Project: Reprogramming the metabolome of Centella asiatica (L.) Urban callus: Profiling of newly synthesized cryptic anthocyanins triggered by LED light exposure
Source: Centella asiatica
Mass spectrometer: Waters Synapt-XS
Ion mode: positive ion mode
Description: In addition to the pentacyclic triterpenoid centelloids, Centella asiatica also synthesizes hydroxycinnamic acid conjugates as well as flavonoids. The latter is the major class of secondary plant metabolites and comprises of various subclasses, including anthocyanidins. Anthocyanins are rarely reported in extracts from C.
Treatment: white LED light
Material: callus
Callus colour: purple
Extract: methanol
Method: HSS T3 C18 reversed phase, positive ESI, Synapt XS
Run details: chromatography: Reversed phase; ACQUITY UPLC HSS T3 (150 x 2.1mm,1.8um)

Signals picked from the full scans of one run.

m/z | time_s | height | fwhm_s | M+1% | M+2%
425.986 | 40 | 9.7e2 | 3 | 40 | -
424.988 | 40 | 7.9e2 | 4 | - | -
268.035 | 40 | 1.7e3 | 2 | - | -
423.986 | 41 | 1.3e3 | 4 | - | -
265.035 | 41 | 4.4e4 | 4 | 30 | 28
242.018 | 41 | 9.4e3 | 4 | - | -
225.004 | 41 | 1.9e3 | 4 | - | -
269.033 | 41 | 8.4e2 | 4 | - | -
151.046 | 42 | 5.0e4 | 5 | 17 | 14
110.016 | 42 | 1.2e4 | 5 | 15 | 14
224.004 | 42 | 6.9e3 | 4 | - | -
192.077 | 42 | 3.3e3 | 5 | 21 | 19
243.019 | 42 | 3.2e3 | 4 | - | -
244.016 | 42 | 3.0e3 | 4 | - | -
226.001 | 42 | 1.9e3 | 4 | 23 | -
167.025 | 42 | 1.4e4 | 4 | 7 | 1
281.014 | 42 | 1.2e4 | 3 | 18 | 14
239.982 | 42 | 7.6e3 | 3 | 17 | 15
208.056 | 42 | 3.8e3 | 3 | - | -
185.038 | 42 | 2.2e3 | 3 | - | -
255.962 | 42 | 1.5e3 | 3 | - | -
439.966 | 42 | 1.0e3 | 4 | - | -
273.976 | 42 | 9.4e2 | 3 | - | -
257.996 | 42 | 5.9e3 | 4 | 17 | 21
296.993 | 42 | 2.1e3 | 2 | - | -
295.990 | 42 | 1.4e3 | 2 | - | -
125.996 | 43 | 4.9e3 | 5 | - | -
142.109 | 43 | 1.4e3 | 4 | 14 | -
182.002 | 43 | 1.4e3 | 3 | - | -
147.124 | 43 | 7.5e3 | 1 | 6 | -
175.132 | 44 | 7.0e4 | 2 | 6 | -
156.088 | 44 | 7.7e3 | 1 | 7 | -
158.104 | 44 | 8.4e2 | 2 | - | -
215.104 | 44 | 9.2e2 | 2 | - | -
243.111 | 44 | 7.7e2 | 1 | - | -
164.087 | 44 | 4.3e3 | 4 | 8 | -
145.155 | 44 | 1.2e3 | 3 | - | -
197.116 | 44 | 9.9e2 | 3 | - | -
320.890 | 44 | 7.8e2 | 1 | - | -
213.090 | 45 | 7.2e3 | 4 | 8 | -
194.048 | 45 | 1.1e3 | 3 | - | -
251.049 | 45 | 6.6e3 | 4 | - | -
223.041 | 45 | 2.0e3 | 2 | - | -
235.074 | 45 | 1.8e3 | 3 | - | -
232.006 | 45 | 1.4e3 | 3 | - | -
335.017 | 45 | 1.1e3 | 3 | - | -
418.983 | 45 | 7.9e2 | 3 | - | -
258.917 | 46 | 9.2e2 | 2 | - | -
212.859 | 46 | 5.1e3 | 1 | - | -
189.174 | 46 | 4.7e3 | 4 | 12 | -
380.795 | 46 | 1.2e3 | 2 | - | -
214.857 | 46 | 1.2e3 | 1 | - | -
296.826 | 46 | 1.2e3 | 1 | - | -
364.820 | 46 | 1.0e3 | 1 | - | -
196.884 | 46 | 9.2e2 | 1 | - | -
280.851 | 46 | 7.8e2 | 1 | - | -
276.893 | 46 | 1.2e3 | 3 | - | -
208.900 | 46 | 1.1e3 | 3 | - | -
290.869 | 46 | 1.3e4 | 3 | - | -
274.894 | 46 | 5.7e3 | 3 | - | -
206.902 | 46 | 5.3e3 | 3 | - | -
292.868 | 46 | 4.0e3 | 3 | 4 | 10
458.804 | 46 | 2.0e3 | 3 | - | -
542.771 | 46 | 2.0e3 | 3 | - | -
526.797 | 46 | 1.8e3 | 3 | - | -
442.830 | 46 | 1.8e3 | 3 | - | -
190.926 | 46 | 1.3e3 | 3 | - | -
544.771 | 46 | 1.0e3 | 3 | - | -
460.803 | 46 | 8.7e2 | 3 | - | -
253.049 | 46 | 8.2e2 | 3 | - | -
358.861 | 47 | 1.8e3 | 3 | - | -
374.836 | 47 | 1.6e3 | 3 | 9 | 40
258.919 | 47 | 9.3e2 | 4 | - | -
188.190 | 47 | 3.2e3 | 2 | - | -
122.934 | 47 | 9.5e2 | 3 | - | -
380.803 | 47 | 1.3e3 | 1 | - | -
212.867 | 47 | 7.9e3 | 1 | - | -
214.867 | 47 | 1.6e3 | 1 | - | -
296.835 | 47 | 1.4e3 | 1 | - | -
196.892 | 47 | 1.3e3 | 1 | - | -
181.976 | 48 | 1.7e3 | 1 | - | -
225.004 | 48 | 1.4e3 | 2 | - | -
223.005 | 48 | 8.5e3 | 1 | - | -
189.149 | 48 | 3.5e3 | 2 | 9 | -
174.910 | 48 | 2.1e3 | 3 | - | -
207.030 | 48 | 1.6e3 | 1 | - | -
358.947 | 48 | 9.4e2 | 1 | - | -
185.047 | 48 | 1.7e4 | 1 | 5 | 6
243.202 | 48 | 4.5e3 | 1 | 12 | 29
222.046 | 48 | 1.1e3 | 2 | - | -
310.852 | 49 | 9.7e2 | 2 | - | -
169.071 | 49 | 9.5e2 | 1 | - | -
147.088 | 49 | 1.7e4 | 2 | - | -
184.088 | 49 | 2.1e3 | 2 | - | -
148.089 | 49 | 1.3e3 | 2 | - | -
214.075 | 49 | 1.2e3 | 1 | 14 | 20
296.088 | 49 | 9.4e2 | 2 | - | -
130.060 | 49 | 7.7e2 | 1 | - | -
176.121 | 49 | 1.2e3 | 2 | - | -
258.130 | 49 | 2.4e3 | 2 | - | -
203.165 | 49 | 2.1e3 | 2 | 13 | -
455.149 | 49 | 1.8e3 | 2 | 15 | 10
159.088 | 49 | 9.2e2 | 1 | - | -
543.174 | 49 | 7.5e3 | 4 | - | -
148.072 | 49 | 2.2e3 | 2 | 7 | -
608.285 | 49 | 8.0e2 | 1 | 28 | -
527.199 | 49 | 7.8e2 | 2 | - | -
679.119 | 49 | 7.7e2 | 2 | 22 | 24
594.268 | 50 | 1.0e3 | 1 | - | -
219.043 | 50 | 1.0e4 | 2 | 7 | 7
286.113 | 50 | 2.6e3 | 2 | 15 | -
203.067 | 50 | 2.3e3 | 2 | 8 | -
191.117 | 50 | 1.4e4 | 2 | 8 | -
432.204 | 50 | 5.0e3 | 5 | - | -
209.119 | 50 | 1.0e3 | 1 | - | -
446.220 | 51 | 2.1e3 | 3 | 18 | -
462.217 | 51 | 1.2e3 | 5 | - | -
326.141 | 51 | 1.1e3 | 3 | - | -
464.178 | 51 | 1.2e3 | 2 | 20 | -
325.137 | 51 | 1.1e4 | 3 | - | -
342.165 | 51 | 3.1e3 | 3 | - | -
271.101 | 51 | 1.1e3 | 3 | - | -
525.161 | 52 | 1.7e3 | 2 | 16 | -
363.096 | 52 | 2.4e3 | 2 | - | -
527.196 | 52 | 8.8e2 | 3 | 23 | -
544.176 | 52 | 1.3e3 | 5 | - | -
705.240 | 52 | 1.2e3 | 3 | - | -
545.175 | 52 | 8.0e2 | 5 | 20 | -
458.222 | 52 | 3.0e3 | 2 | 15 | 7
522.242 | 52 | 1.6e3 | 3 | 27 | 7
490.214 | 52 | 3.9e3 | 2 | 18 | 6
238.110 | 52 | 2.6e3 | 2 | 11 | -
148.072 | 53 | 1.1e3 | 3 | - | -
204.102 | 53 | 1.3e4 | 2 | 8 | 2
186.090 | 53 | 2.8e3 | 2 | 15 | -
219.114 | 53 | 1.3e3 | 2 | - | -
222.114 | 53 | 3.0e3 | 2 | 9 | -
361.181 | 53 | 2.1e3 | 4 | - | -
260.073 | 54 | 4.1e3 | 3 | - | -
277.124 | 54 | 1.9e3 | 2 | - | -
476.187 | 54 | 7.7e2 | 2 | - | -
381.109 | 54 | 1.6e5 | 3 | 8 | 6
365.133 | 54 | 1.3e4 | 3 | 11 | 3
146.103 | 54 | 5.6e3 | 1 | - | -
217.144 | 54 | 9.0e2 | 1 | - | -
360.176 | 54 | 1.7e4 | 4 | - | -
351.095 | 54 | 3.8e3 | 2 | - | -
176.117 | 54 | 1.9e3 | 2 | - | -
448.201 | 54 | 1.2e3 | 3 | - | -
330.164 | 54 | 9.3e2 | 2 | - | -
175.132 | 54 | 3.8e3 | 2 | - | -
478.196 | 54 | 9.4e2 | 2 | - | -
203.118 | 54 | 2.3e3 | 1 | - | -
263.037 | 54 | 2.2e3 | 1 | - | -
249.056 | 55 | 1.9e3 | 1 | - | -
219.150 | 55 | 1.7e3 | 2 | - | -
454.182 | 55 | 8.1e2 | 2 | 23 | -
305.050 | 55 | 9.5e3 | 2 | 10 | 11
332.160 | 55 | 2.7e3 | 2 | 18 | -
284.119 | 55 | 2.3e3 | 2 | - | -
248.076 | 55 | 1.2e3 | 2 | - | -
245.096 | 55 | 1.0e3 | 2 | - | -
174.100 | 55 | 8.8e2 | 2 | - | -
233.131 | 55 | 8.2e3 | 1 | 10 | -
467.116 | 55 | 1.5e3 | 2 | 19 | -
346.071 | 55 | 9.0e2 | 2 | - | -
400.210 | 55 | 8.0e2 | 1 | - | -
235.137 | 55 | 4.5e4 | 2 | 10 | -
460.238 | 55 | 2.6e4 | 2 | 16 | 4
175.123 | 55 | 1.6e4 | 2 | 8 | -
308.114 | 55 | 7.4e3 | 1 | 14 | -
384.179 | 55 | 5.3e3 | 1 | 15 | 6
165.067 | 55 | 1.9e3 | 2 | 10 | -
448.185 | 55 | 1.4e3 | 1 | - | -
252.073 | 55 | 1.2e3 | 2 | - | -
215.156 | 55 | 1.1e3 | 1 | - | -
546.245 | 55 | 8.1e2 | 2 | - | -
182.096 | 56 | 2.0e4 | 1 | 9 | -
148.054 | 56 | 9.6e3 | 2 | 7 | 6
524.238 | 56 | 7.6e3 | 2 | 21 | 6
226.173 | 56 | 4.5e3 | 2 | 15 | -
229.173 | 56 | 2.7e3 | 2 | 13 | -
150.070 | 56 | 1.5e3 | 2 | - | -
241.173 | 56 | 3.6e3 | 2 | 19 | -
231.008 | 56 | 1.4e3 | 2 | - | -
254.180 | 56 | 2.2e4 | 2 | 10 | 1
162.071 | 56 | 7.7e2 | 2 | - | -
164.087 | 58 | 8.2e2 | 14 | - | -
175.132 | 61 | 4.3e3 | 16 | - | -
482.068 | 61 | 8.8e2 | 8 | 18 | -
325.137 | 62 | 8.3e2 | 9 | - | -
361.180 | 63 | 1.4e3 | 15 | 23 | -
360.177 | 64 | 9.9e3 | 15 | - | -
279.114 | 69 | 1.1e3 | 17 | 20 | -
224.146 | 73 | 1.3e3 | 3 | - | -
460.236 | 74 | 8.2e3 | 2 | 17 | -
245.096 | 74 | 1.3e3 | 2 | - | -
189.138 | 75 | 1.2e3 | 1 | - | -
305.049 | 75 | 1.0e3 | 3 | 12 | -
284.119 | 75 | 1.0e3 | 2 | - | -
231.007 | 76 | 8.1e2 | 1 | - | -
308.114 | 76 | 8.5e3 | 2 | 13 | 7
148.054 | 76 | 4.6e4 | 2 | 6 | 3
235.137 | 76 | 3.6e4 | 2 | 10 | -
175.122 | 76 | 1.6e4 | 2 | 7 | -
233.131 | 76 | 9.3e3 | 2 | 12 | -
165.067 | 76 | 6.5e3 | 2 | 9 | -
150.069 | 76 | 4.5e3 | 2 | - | -
158.101 | 76 | 3.7e3 | 2 | 7 | -
332.159 | 76 | 1.5e3 | 2 | 20 | -
610.245 | 76 | 1.1e3 | 1 | 40 | -
196.111 | 76 | 1.1e3 | 2 | - | -
215.156 | 76 | 9.3e2 | 2 | - | -
252.126 | 76 | 9.2e2 | 2 | - | -
182.096 | 76 | 1.0e5 | 2 | 8 | 1
162.072 | 76 | 2.3e4 | 2 | 6 | 4
229.172 | 76 | 2.6e3 | 3 | 14 | -
147.055 | 76 | 1.2e3 | 1 | - | -
524.238 | 76 | 9.6e3 | 2 | 22 | 5
268.124 | 76 | 2.3e3 | 2 | 21 | 7
610.235 | 76 | 9.5e2 | 2 | - | -
355.235 | 76 | 8.4e2 | 2 | 26 | -
432.228 | 77 | 7.9e2 | 2 | - | -
259.111 | 77 | 1.8e3 | 2 | - | -
381.108 | 78 | 8.8e3 | 3 | 13 | -
247.076 | 78 | 7.2e3 | 2 | 10 | 8
201.103 | 78 | 8.5e2 | 2 | - | -
226.172 | 78 | 5.6e4 | 1 | 10 | 1
360.178 | 78 | 5.6e3 | 3 | 13 | 5
231.105 | 78 | 4.5e3 | 2 | - | -
209.144 | 78 | 3.5e3 | 2 | 14 | -
208.080 | 78 | 3.2e3 | 3 | - | -
190.068 | 78 | 8.7e2 | 3 | - | -
324.156 | 78 | 8.8e2 | 2 | 42 | -
241.173 | 79 | 3.4e3 | 5 | - | -
365.133 | 79 | 1.9e3 | 5 | - | -
358.140 | 79 | 2.1e3 | 2 | 17 | -
375.143 | 79 | 9.7e2 | 2 | 22 | 11
221.109 | 79 | 7.7e2 | 1 | 21 | -
371.267 | 79 | 2.0e3 | 2 | 21 | -
254.182 | 79 | 7.4e4 | 2 | 12 | 1
246.164 | 79 | 1.0e3 | 2 | - | -
374.137 | 80 | 3.0e3 | 2 | - | -
334.186 | 80 | 1.6e3 | 2 | - | -
195.129 | 80 | 1.0e3 | 2 | - | -
194.143 | 80 | 8.7e2 | 2 | - | -
364.190 | 80 | 1.7e3 | 2 | 20 | -
474.255 | 81 | 1.9e4 | 2 | 17 | 4
344.123 | 81 | 2.8e3 | 2 | - | -
237.105 | 81 | 8.8e2 | 2 | - | -
315.142 | 83 | 8.6e2 | 3 | - | -
252.165 | 83 | 1.1e3 | 3 | 19 | -
263.090 | 83 | 1.9e3 | 2 | - | -
360.178 | 84 | 3.2e3 | 4 | - | -
212.119 | 84 | 1.9e3 | 3 | 14 | -
228.188 | 85 | 9.0e2 | 2 | - | -
201.103 | 86 | 1.0e3 | 3 | - | -
237.105 | 86 | 7.9e2 | 3 | 26 | -
418.166 | 86 | 5.8e3 | 3 | 20 | 5
474.255 | 87 | 1.9e4 | 3 | 16 | 4
422.246 | 87 | 8.6e2 | 3 | 30 | 10
212.120 | 89 | 3.8e3 | 3 | 14 | -
195.091 | 89 | 2.1e3 | 3 | - | -
195.128 | 89 | 3.6e3 | 4 | - | -
254.182 | 90 | 1.4e5 | 3 | 10 | 1
185.107 | 90 | 1.7e3 | 3 | 12 | -
371.269 | 91 | 5.0e3 | 5 | 19 | -
382.145 | 94 | 9.4e2 | 3 | - | -
270.175 | 95 | 1.2e3 | 3 | 20 | -
384.252 | 95 | 1.3e3 | 3 | - | -
291.106 | 95 | 1.1e3 | 3 | 20 | 13
275.131 | 95 | 9.8e2 | 3 | - | -
312.153 | 95 | 9.2e2 | 6 | - | -
199.124 | 95 | 1.3e3 | 3 | - | -
360.178 | 97 | 2.4e3 | 14 | 14 | -
155.094 | 98 | 4.6e3 | 3 | 11 | -
347.171 | 98 | 1.0e3 | 3 | - | -
176.106 | 99 | 2.4e3 | 3 | - | -
256.196 | 100 | 1.7e3 | 3 | 22 | -
251.169 | 102 | 4.4e3 | 3 | 15 | -
162.071 | 103 | 1.8e3 | 3 | 13 | -
423.229 | 103 | 8.1e2 | 3 | - | -
322.152 | 106 | 1.7e3 | 2 | 21 | -
317.108 | 107 | 1.6e3 | 4 | - | -
213.103 | 107 | 9.6e2 | 3 | - | -
426.229 | 108 | 1.1e3 | 5 | 19 | -
275.131 | 108 | 7.9e2 | 2 | - | -
270.175 | 108 | 1.0e3 | 3 | - | -
298.137 | 108 | 8.2e2 | 3 | - | -
472.185 | 110 | 2.2e3 | 3 | - | -
282.140 | 110 | 1.0e3 | 2 | - | -
401.270 | 111 | 1.3e3 | 2 | 21 | -
245.115 | 112 | 2.8e3 | 3 | 12 | -
380.220 | 113 | 2.0e3 | 3 | 21 | -
313.156 | 114 | 1.8e3 | 6 | 19 | -
231.068 | 114 | 1.7e3 | 7 | - | -
333.083 | 114 | 1.9e3 | 7 | 15 | -
426.229 | 114 | 9.3e2 | 7 | 30 | -
611.226 | 114 | 1.9e3 | 6 | 31 | -
317.108 | 114 | 1.7e3 | 7 | - | -
249.080 | 114 | 1.6e3 | 7 | - | -
322.209 | 115 | 7.7e2 | 4 | - | -
312.152 | 115 | 1.5e4 | 6 | - | -
286.097 | 116 | 1.2e3 | 2 | - | -
247.148 | 116 | 1.2e3 | 3 | - | -
279.115 | 117 | 1.5e3 | 20 | 20 | -
281.171 | 119 | 1.5e3 | 2 | 16 | -
380.220 | 120 | 2.9e3 | 3 | 20 | -
259.149 | 120 | 1.3e3 | 2 | 14 | -
243.099 | 123 | 1.2e3 | 2 | - | -
199.123 | 123 | 6.5e3 | 2 | 10 | -
311.147 | 124 | 2.1e3 | 2 | - | -
202.122 | 124 | 1.1e3 | 2 | - | -
308.156 | 124 | 1.1e3 | 2 | - | -
380.177 | 125 | 2.8e3 | 3 | - | -
166.099 | 126 | 2.0e5 | 2 | 7 | 1
120.089 | 126 | 1.0e4 | 2 | 7 | -
149.071 | 126 | 2.6e3 | 2 | 12 | -
207.129 | 126 | 1.1e3 | 2 | - | -
622.283 | 126 | 1.1e3 | 3 | - | -
460.218 | 127 | 2.6e5 | 2 | 19 | 2
611.227 | 127 | 8.9e3 | 3 | 20 | 7
333.082 | 127 | 4.1e3 | 4 | - | -
410.206 | 127 | 1.6e3 | 2 | 26 | -
231.068 | 127 | 9.8e3 | 2 | 9 | -
245.114 | 127 | 5.4e3 | 2 | 14 | -
181.111 | 127 | 1.6e3 | 2 | - | -
497.151 | 127 | 1.1e3 | 1 | - | -
434.259 | 127 | 8.2e2 | 1 | - | -
442.171 | 127 | 9.8e3 | 2 | 15 | 6
249.079 | 127 | 7.1e3 | 2 | 9 | -
357.240 | 127 | 6.1e3 | 2 | 17 | 4
606.270 | 127 | 4.5e3 | 2 | 22 | 5
434.256 | 127 | 9.5e2 | 2 | - | -
627.202 | 127 | 8.5e2 | 3 | - | -
312.154 | 128 | 5.4e4 | 2 | 10 | 2
317.108 | 128 | 4.3e3 | 4 | 15 | -
611.226 | 137 | 2.8e3 | 5 | 28 | 9
169.110 | 137 | 2.2e3 | 11 | - | -
245.115 | 141 | 9.3e2 | 4 | - | -
317.109 | 148 | 2.4e4 | 17 | 10 | 2
356.182 | 148 | 7.8e2 | 11 | - | -
312.154 | 149 | 1.8e5 | 16 | 9 | 2
333.083 | 149 | 4.4e3 | 20 | - | -
608.219 | 149 | 1.4e3 | 17 | 26 | 13
936.277 | 149 | 8.4e2 | 13 | - | -
250.083 | 149 | 1.2e3 | 14 | - | -
907.322 | 149 | 8.4e2 | 12 | - | -
927.285 | 149 | 7.8e2 | 3 | - | -
321.085 | 150 | 8.5e2 | 8 | 22 | -
425.104 | 150 | 8.5e2 | 6 | 25 | -
232.071 | 150 | 2.4e3 | 15 | - | -
462.132 | 150 | 2.3e3 | 9 | 27 | -
358.113 | 150 | 9.9e2 | 6 | - | -
543.202 | 151 | 8.5e3 | 6 | - | -
589.243 | 151 | 1.8e3 | 3 | - | -
277.113 | 151 | 6.7e3 | 14 | 13 | -
525.186 | 151 | 5.0e3 | 6 | 23 | -
209.108 | 151 | 9.0e2 | 4 | - | -
127.048 | 151 | 8.8e2 | 7 | - | -
497.153 | 151 | 4.2e4 | 6 | 14 | 4
521.238 | 151 | 7.1e3 | 6 | - | -
357.108 | 151 | 5.9e3 | 8 | - | -
479.141 | 151 | 4.6e4 | 7 | 16 | -
231.068 | 151 | 2.9e4 | 14 | - | -
461.129 | 151 | 1.3e4 | 8 | - | -
249.080 | 151 | 1.1e4 | 15 | - | -
339.096 | 151 | 3.6e3 | 7 | - | -
560.225 | 151 | 2.0e3 | 5 | 23 | -
443.116 | 152 | 4.6e3 | 8 | - | -
227.120 | 152 | 3.9e4 | 6 | 10 | 1
453.233 | 152 | 4.5e3 | 5 | 23 | 4
213.056 | 152 | 3.8e3 | 9 | - | -
273.081 | 152 | 1.9e3 | 7 | - | -
340.186 | 152 | 1.5e3 | 13 | - | -
444.119 | 152 | 9.4e2 | 7 | - | -
481.145 | 152 | 1.7e3 | 8 | - | -
522.242 | 152 | 1.6e3 | 7 | - | -
544.205 | 153 | 1.7e3 | 9 | - | -
290.109 | 153 | 2.1e3 | 16 | - | -
215.120 | 155 | 1.4e3 | 5 | 14 | -
544.206 | 159 | 1.0e3 | 3 | - | -
543.211 | 161 | 3.3e3 | 4 | - | -
206.061 | 161 | 2.0e3 | 5 | 12 | -
220.135 | 163 | 3.6e3 | 6 | 10 | -
357.240 | 167 | 1.2e3 | 6 | - | -
321.142 | 190 | 2.5e3 | 8 | 16 | -
162.071 | 190 | 1.9e3 | 7 | - | -
339.155 | 190 | 2.7e3 | 10 | - | -
303.131 | 191 | 3.1e3 | 6 | - | -
377.114 | 191 | 1.2e3 | 10 | 18 | -
361.138 | 191 | 7.8e3 | 7 | 12 | -
356.183 | 191 | 4.3e3 | 11 | 17 | -
354.166 | 198 | 1.5e3 | 12 | 19 | -
359.123 | 199 | 1.2e3 | 12 | 17 | -
228.152 | 203 | 8.8e2 | 6 | 20 | -
454.229 | 204 | 1.1e3 | 8 | 32 | 8
205.113 | 215 | 4.4e4 | 6 | 9 | 1
188.086 | 215 | 2.3e4 | 7 | 11 | -
543.261 | 215 | 2.5e3 | 13 | - | -
